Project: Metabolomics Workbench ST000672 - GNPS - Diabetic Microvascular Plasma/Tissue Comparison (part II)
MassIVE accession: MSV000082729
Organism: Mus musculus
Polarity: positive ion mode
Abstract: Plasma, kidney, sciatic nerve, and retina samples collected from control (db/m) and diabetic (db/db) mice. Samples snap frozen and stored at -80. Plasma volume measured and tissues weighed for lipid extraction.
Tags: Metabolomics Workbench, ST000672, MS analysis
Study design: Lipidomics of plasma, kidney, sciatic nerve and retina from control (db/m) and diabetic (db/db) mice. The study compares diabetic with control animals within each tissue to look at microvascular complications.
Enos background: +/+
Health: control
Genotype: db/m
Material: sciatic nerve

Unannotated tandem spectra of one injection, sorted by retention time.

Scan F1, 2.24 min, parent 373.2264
High	295.1938, 313.3314, 284.2685
Mid	313.1835, 338.2789, 356.1168, 264.2409, 312.3185, 356.1852, 355.2166, 271.9403, 356.3086, 355.2721
Low	290.1095, 355.2043

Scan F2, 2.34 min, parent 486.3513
High	443.2514, 486.3563
Mid	88.1134, 428.3772, 425.2462, 176.9902
Low	325.3303

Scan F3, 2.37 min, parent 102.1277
High	102.1295, 60.0473, 60.0839
Low	58.0686

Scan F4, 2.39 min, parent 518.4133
High	483.3684, 459.2469, 313.2765, 227.1310
Mid	501.3905, 483.3356, 245.1460, 104.1084
Low	125.0982, 146.9763, 483.3997

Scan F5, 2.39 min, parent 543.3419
High	543.3433
Mid	513.8029, 395.1785, 447.2136, 506.3585, 483.1552, 483.1815, 341.3079
Low	104.1084, 541.6395, 506.2205, 316.9500, 506.3843, 162.9460, 541.6051, 321.2020, 321.2148, 225.0019, 459.2172, 395.1519, 395.1923, 86.0977

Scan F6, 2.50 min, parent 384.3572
High	59.0626, 255.1203, 88.1142
Mid	367.2684, 288.9312, 297.2233, 227.1277, 349.3061, 367.3246, 102.1287, 165.0901
Low	342.1655, 366.3347, 121.0615

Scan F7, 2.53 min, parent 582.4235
High	524.3718, 582.4300
Mid	520.2706, 459.2185, 184.0735, 506.3609, 522.2720
Low	485.2283

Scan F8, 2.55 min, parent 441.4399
High	321.2119, 441.4439, 88.1136
Mid	381.2278, 382.3031, 338.3344
Low	424.3925, 383.2987, 381.2556

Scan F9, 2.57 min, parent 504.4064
High	504.4016
Mid	461.2632
Low	443.2484, 469.3555, 341.3036, 502.7959, 487.2747, 443.2283, 195.0034, 407.3413, 88.1169, 324.2294, 121.0996, 253.1535

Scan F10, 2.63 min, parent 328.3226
High	328.3227, 311.2897, 283.1799
Mid	311.1550, 252.0101, 216.0281, 310.3083, 88.1132, 311.3109, 311.1848, 98.9834, 153.0687, 100.1328, 100.0762, 133.0888
Low	269.1295, 59.0616, 311.2242, 293.2101, 174.9884, 195.1221, 100.1109

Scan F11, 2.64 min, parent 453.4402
High	436.3688, 453.4344, 100.1133
Mid	354.3345, 240.1488, 133.0835, 239.1472, 333.1324, 418.3181, 83.0856, 134.0905, 89.0624
Low	354.3201

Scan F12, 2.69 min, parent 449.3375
High	449.3403, 59.0629
Mid	218.1580, 389.2351, 368.3358, 366.2101
Low	88.1135, 432.3346, 411.3027, 391.2062, 389.2573, 432.3097, 123.1180, 203.1259, 389.2186, 168.0697, 345.1427
